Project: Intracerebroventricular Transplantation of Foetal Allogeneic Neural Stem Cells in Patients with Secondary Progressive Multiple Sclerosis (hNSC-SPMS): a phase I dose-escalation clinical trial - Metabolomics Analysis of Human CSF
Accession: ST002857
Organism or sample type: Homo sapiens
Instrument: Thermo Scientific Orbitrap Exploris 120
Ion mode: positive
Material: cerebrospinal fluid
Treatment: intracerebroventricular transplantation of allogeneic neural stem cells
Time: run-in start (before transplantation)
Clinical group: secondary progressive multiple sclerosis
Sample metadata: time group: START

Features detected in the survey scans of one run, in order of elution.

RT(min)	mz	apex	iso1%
2.70	282.051	5.3e4	-
2.70	936.164	5.1e4	-
2.70	857.105	4.8e4	86
2.70	323.077	4.3e4	-
2.70	392.314	4.0e4	-
2.70	341.266	5.2e5	22
2.70	118.086	2.2e5	-
2.70	499.128	1.6e5	32
2.70	518.375	1.3e5	-
2.70	355.153	4.1e4	-
2.70	304.894	3.8e4	-
2.70	124.087	3.7e5	-
2.70	83.060	2.3e5	-
2.70	87.092	1.4e5	-
2.70	110.522	5.1e4	-
2.70	764.179	4.9e4	-
2.71	570.171	4.6e5	44
2.71	918.154	2.3e5	-
2.71	468.390	2.0e5	-
2.71	913.198	1.7e5	-
2.71	914.196	1.6e5	49
2.71	521.118	1.5e5	37
2.71	745.155	8.7e4	69
2.71	723.144	7.6e4	-
2.71	869.223	7.2e4	-
2.71	523.097	7.1e4	-
2.71	505.087	1.8e5	40
2.71	704.211	1.5e5	-
2.71	355.282	1.1e5	-
2.71	598.203	6.2e4	43
2.71	360.363	5.2e4	-
2.71	112.112	4.0e4	-
2.71	555.096	4.0e4	-
2.72	80.050	5.9e5	-
2.72	403.128	2.2e5	-
2.72	373.098	1.6e5	-
2.72	424.363	1.4e5	-
2.72	420.154	1.1e5	-
2.72	763.084	7.0e5	59
2.72	690.141	1.2e5	62
2.72	587.465	8.5e4	42
2.72	311.256	4.0e4	-
2.73	655.104	2.2e5	56
2.73	695.097	1.3e5	56
2.73	785.066	9.1e4	57
2.73	147.977	4.2e4	-
2.73	103.956	2.2e5	-
2.73	380.337	1.3e5	-
2.73	597.202	8.5e4	-
2.73	363.311	4.8e4	-
2.74	397.292	1.5e5	-
2.74	603.158	4.4e4	-
2.74	110.522	4.1e4	-
2.74	124.087	3.1e5	-
2.74	621.078	1.8e5	-
2.74	87.092	1.7e5	-
2.74	336.311	1.1e5	31
2.74	101.071	8.4e4	-
2.74	165.113	4.5e4	-
2.74	497.319	4.5e4	-
2.75	495.291	1.2e5	21
2.75	387.311	1.0e5	-
2.75	319.284	8.2e4	-
2.75	422.348	5.7e4	-
2.75	472.828	4.6e4	-
2.75	782.189	1.0e5	-
2.75	692.835	6.5e4	-
2.75	475.306	6.2e4	43
2.75	636.149	5.1e4	-
2.75	247.167	3.7e5	-
2.75	105.954	1.2e5	-
2.75	906.826	1.1e5	-
2.75	507.095	8.8e4	36
2.75	723.144	7.6e4	61
2.75	707.492	6.2e4	-
2.75	304.300	6.2e4	24
2.75	773.074	4.1e4	-
2.75	702.537	3.9e4	-
2.76	376.319	7.9e4	-
2.76	450.815	6.3e4	-
2.76	297.240	6.6e5	15
2.76	785.147	2.7e5	74
2.76	663.466	1.3e5	-
2.76	453.293	9.6e4	44
2.77	780.191	5.7e4	-
2.77	248.170	4.5e4	-
2.77	871.181	1.6e5	72
2.77	431.280	9.9e4	49
2.77	658.511	6.6e4	36
2.77	380.277	3.8e4	-
2.78	103.956	2.1e5	-
2.78	427.246	1.8e5	40
2.78	614.484	1.8e5	31
2.78	880.262	1.1e5	-
2.78	881.262	1.0e5	74
2.78	873.157	8.3e4	68
2.78	878.284	5.6e4	79
2.78	616.123	4.1e4	54
2.78	689.065	3.9e4	69
2.78	447.185	1.4e5	-
2.78	819.191	7.4e4	75
2.78	705.212	6.1e4	-
2.78	716.230	4.7e4	59
2.78	110.522	4.5e4	-
2.79	570.458	2.1e5	39
2.79	817.193	1.5e5	-
2.79	561.111	1.0e5	43
2.79	840.158	9.3e4	-
2.79	841.158	9.0e4	76
2.79	676.865	8.8e4	-
2.79	799.162	8.3e4	66
2.79	721.185	7.5e4	-
2.79	540.124	3.7e5	45
2.79	629.098	3.2e5	49
2.79	565.082	3.2e5	41
2.79	845.113	2.5e5	66
2.79	583.093	1.7e5	35
2.79	651.080	7.2e4	52
2.79	788.617	4.7e4	-
2.79	467.175	4.7e4	-
2.79	153.139	4.1e4	-
2.79	609.880	3.9e4	-
2.79	523.098	3.6e5	31
2.79	469.314	3.0e5	27
2.79	619.440	2.8e5	41
2.79	613.067	1.6e5	55
2.79	879.165	5.9e4	61
2.79	577.420	4.6e4	-
2.80	697.076	1.1e5	52
2.80	374.303	5.6e4	-
2.80	135.003	4.0e5	-
2.80	270.978	3.9e5	-
2.80	447.100	2.8e5	29
2.80	472.902	2.6e5	11
2.80	352.898	2.3e5	-
2.80	218.920	2.2e5	-
2.80	488.873	1.7e5	-
2.80	359.028	1.5e5	22
2.80	474.940	1.2e5	-
2.80	406.953	1.0e5	-
2.80	171.943	9.5e4	-
2.80	284.910	7.4e4	-
2.80	338.965	7.2e4	-
2.80	354.895	6.8e4	-
2.80	256.962	6.2e4	-
2.80	341.018	5.2e4	-
2.80	599.375	4.9e4	-
2.80	136.048	4.3e4	-
2.80	477.146	4.0e4	-
2.80	751.518	3.9e4	-
2.81	401.075	6.5e5	22
2.81	429.089	6.5e5	27
2.81	415.037	5.4e5	30
2.81	391.091	5.0e5	25
2.81	473.115	4.9e5	28
2.81	467.124	3.7e5	20
2.81	420.885	2.8e5	-
2.81	73.047	2.5e5	-
2.81	553.100	2.0e5	44
2.81	818.193	1.3e5	-
2.81	80.948	1.3e5	-
2.81	382.045	1.2e5	-
2.81	242.925	1.0e5	-
2.81	535.171	8.8e4	-
2.81	503.162	7.5e4	-
2.81	925.172	7.3e4	78
2.81	624.848	7.2e4	-
2.81	810.599	7.1e4	36
2.81	132.987	6.7e4	-
2.81	414.107	6.6e4	-
2.81	326.967	6.3e4	-
2.81	141.959	5.4e4	-
2.81	147.064	5.3e4	-
2.81	120.987	5.0e4	-
2.81	490.870	5.0e4	-
2.81	107.967	5.0e4	-
2.81	881.165	4.8e4	41
2.81	326.877	4.7e4	-
2.81	162.907	4.6e4	-
2.81	243.942	4.6e4	-
2.81	835.667	4.4e4	-
2.81	833.651	4.2e4	-
2.81	505.159	3.9e4	-
2.81	493.202	3.9e4	-
2.81	575.413	6.4e5	29
2.81	877.189	2.1e5	59
2.81	373.081	5.9e4	-
2.81	300.055	4.6e4	54
2.81	923.195	4.5e4	-
2.81	369.168	4.3e4	-
2.81	173.078	4.1e4	-
2.82	113.071	6.4e5	-
2.82	83.060	5.2e5	-
2.82	128.118	3.7e5	-
2.82	140.068	3.1e5	-
2.82	87.092	2.4e5	-
2.82	763.084	2.2e5	50
2.82	126.103	1.9e5	-
2.82	111.092	1.5e5	-
2.82	711.128	1.3e5	-
2.82	312.326	1.3e5	22
2.82	707.493	1.2e5	-
2.82	97.076	1.1e5	-
2.82	101.071	1.1e5	-
2.82	112.087	1.0e5	-
2.82	153.113	1.0e5	-
2.82	712.128	9.9e4	40
2.82	717.079	6.8e4	71
2.82	108.068	4.9e4	-
2.82	813.685	4.1e4	-
2.82	174.029	3.9e4	-
2.82	483.409	9.9e4	-
2.82	380.277	9.5e4	-
2.82	695.097	8.2e4	60
2.82	757.386	4.6e4	-
2.83	85.076	5.7e5	-
2.83	526.432	2.3e5	32
2.83	505.087	1.8e5	29
2.83	663.466	1.3e5	-
2.83	636.130	1.2e5	56
2.83	225.043	8.0e4	-
2.83	107.061	7.3e4	-
2.83	760.822	5.9e4	-
2.83	138.103	5.1e4	-
2.83	358.244	4.6e4	-
2.83	125.071	4.5e4	-
2.83	828.810	4.2e4	-
2.83	713.108	1.2e5	50
2.83	234.132	1.1e5	35
2.83	788.145	9.9e4	-
2.83	451.339	9.2e4	-
2.83	437.194	8.0e4	30
2.83	782.568	4.9e4	-
2.83	804.845	4.3e4	-
2.83	771.855	4.0e4	-
2.84	360.324	4.0e5	18
2.84	239.237	1.2e5	-
2.84	353.266	1.1e5	-
2.84	427.246	7.3e4	33
2.84	124.087	7.2e5	-
2.84	425.288	5.6e5	23
2.84	697.659	7.5e4	61
2.84	166.097	5.3e4	-
2.84	841.061	4.8e4	-
2.84	420.332	4.1e4	-
2.84	271.227	3.9e4	-
2.84	482.405	2.7e5	-
2.84	619.440	1.9e5	-
2.84	781.189	1.2e5	-
2.84	729.122	5.9e4	-
2.84	783.188	4.5e4	-
2.84	840.182	4.3e4	-
2.85	721.185	4.1e5	63
2.85	785.147	3.8e5	80
2.85	675.677	3.2e5	51
2.85	438.379	3.0e5	30
2.85	716.230	2.6e5	71
2.85	878.284	2.6e5	75
2.85	321.315	2.5e5	34
2.85	635.130	2.4e5	-
2.85	871.181	1.9e5	-
2.85	727.123	1.4e5	-
2.85	311.256	1.2e5	-
2.85	768.118	1.1e5	60
2.85	350.327	8.4e4	-
2.85	394.353	2.2e5	-
2.85	575.413	2.1e5	-
2.85	876.268	1.2e5	-
2.85	103.956	1.1e5	-
2.86	149.045	3.6e5	-
2.87	531.387	4.0e5	-
2.88	545.109	6.5e5	-
2.88	375.095	6.5e5	-
2.88	322.078	4.9e5	-
2.88	873.180	2.8e5	-
2.88	389.112	2.5e5	-
2.88	300.061	2.1e5	-
2.88	139.908	2.1e5	-
2.88	169.052	2.1e5	-
2.88	357.067	6.0e5	-
2.88	447.117	4.8e5	-
2.88	543.101	4.4e5	-
2.88	546.105	4.0e5	-
2.88	298.082	3.8e5	-
2.88	73.046	3.4e5	-
2.88	861.204	2.9e5	-
2.88	147.066	2.6e5	-
2.88	147.064	2.5e5	-
2.88	838.839	2.3e5	-
2.88	907.078	1.9e5	-
2.88	593.159	1.8e5	-
2.88	207.033	1.6e5	-
2.88	446.120	6.7e5	-
2.88	541.143	5.5e5	-
2.88	308.026	5.2e5	-
2.88	878.189	4.8e5	75
2.88	299.079	3.2e5	-
2.88	168.055	2.1e5	-
2.88	249.058	1.9e5	-
2.89	877.189	4.6e5	-
2.89	315.093	3.5e5	-
2.89	540.125	4.0e5	-
2.89	711.127	3.9e5	45
2.89	540.890	3.8e5	-
2.89	871.181	3.4e5	60
2.89	130.159	2.9e5	-
2.89	102.128	2.9e5	-
2.89	905.080	2.6e5	-
2.89	121.966	2.6e5	-
2.89	708.170	2.4e5	-
2.89	118.086	2.3e5	-
2.89	523.097	2.3e5	-
2.89	80.037	2.2e5	-
2.89	227.955	2.2e5	-
2.90	451.340	4.9e5	-
2.90	80.049	4.0e5	-
2.90	608.877	3.4e5	-
2.90	878.283	2.7e5	-
2.90	727.123	2.6e5	-
2.90	728.123	2.3e5	-
2.90	69.045	1.3e5	-
2.90	716.230	1.3e5	-
2.90	845.113	6.3e5	74
2.90	140.068	3.8e5	-
2.90	676.865	1.0e5	-
2.91	624.847	9.9e4	-
2.91	634.876	4.3e5	-
2.91	702.864	4.3e5	-
2.91	736.858	5.4e4	-
2.91	804.845	4.9e4	-
2.91	810.599	4.1e4	-
2.91	395.277	3.8e4	-
2.92	683.544	5.0e5	41
2.92	421.254	4.4e5	22
2.92	234.132	1.5e5	28
2.92	770.437	1.0e5	50
2.92	489.241	7.2e4	-
2.92	747.482	4.1e4	-
2.92	239.237	1.7e5	14
2.92	378.757	5.5e4	-
2.93	113.071	2.8e5	-
2.93	358.244	1.8e5	12
2.93	124.087	1.8e5	-
2.93	83.060	1.2e5	-
2.93	254.645	5.3e4	-
2.93	906.826	1.0e5	-
2.93	651.125	7.9e4	49
2.93	437.193	6.6e4	46
2.94	785.147	6.5e5	70
2.94	355.070	6.4e5	19
2.94	669.156	4.3e5	55
2.94	539.146	3.1e5	-
2.94	727.123	3.1e5	62
2.94	355.282	2.5e5	20
2.94	635.130	2.2e5	53
2.94	299.062	2.0e5	-
2.94	429.089	1.5e5	23
2.94	248.059	1.4e5	-
2.94	447.100	1.3e5	30
2.94	876.268	1.2e5	-
2.94	687.166	1.0e5	-
2.94	780.191	1.0e5	-
2.94	481.157	9.8e4	-
2.94	322.078	9.6e4	-
2.94	308.026	8.2e4	-
2.94	730.209	7.7e4	-
2.94	721.185	7.4e4	62
2.94	716.230	6.6e4	-
2.94	373.081	5.9e4	-
2.94	375.095	5.2e4	-
2.94	630.175	5.1e4	-
2.94	299.079	4.3e4	-
2.94	300.061	4.1e4	-
2.94	732.225	2.8e5	68
2.94	917.153	2.2e5	78
2.94	731.131	2.0e5	57
2.94	564.126	1.3e5	-
2.94	726.123	9.6e4	-
2.95	582.208	4.4e5	47
2.95	877.189	1.2e5	88
2.95	581.114	6.7e4	58
2.95	383.204	5.7e4	-
2.95	474.940	5.3e4	-
2.95	905.080	4.8e4	-
2.95	406.953	4.2e4	-
2.95	113.071	4.9e5	-
2.95	124.087	4.6e5	-
2.95	83.060	3.6e5	-
2.95	426.218	3.0e5	-
2.95	145.986	2.9e5	-
2.95	147.984	1.5e5	-
2.95	103.956	1.5e5	-
2.95	87.092	1.5e5	-
2.95	627.119	1.2e5	-
2.95	69.045	1.0e5	-
2.95	460.301	8.0e4	-
2.95	110.522	5.6e4	-
2.95	457.823	5.4e4	-
2.95	422.882	5.0e4	-
2.95	125.071	5.0e4	-
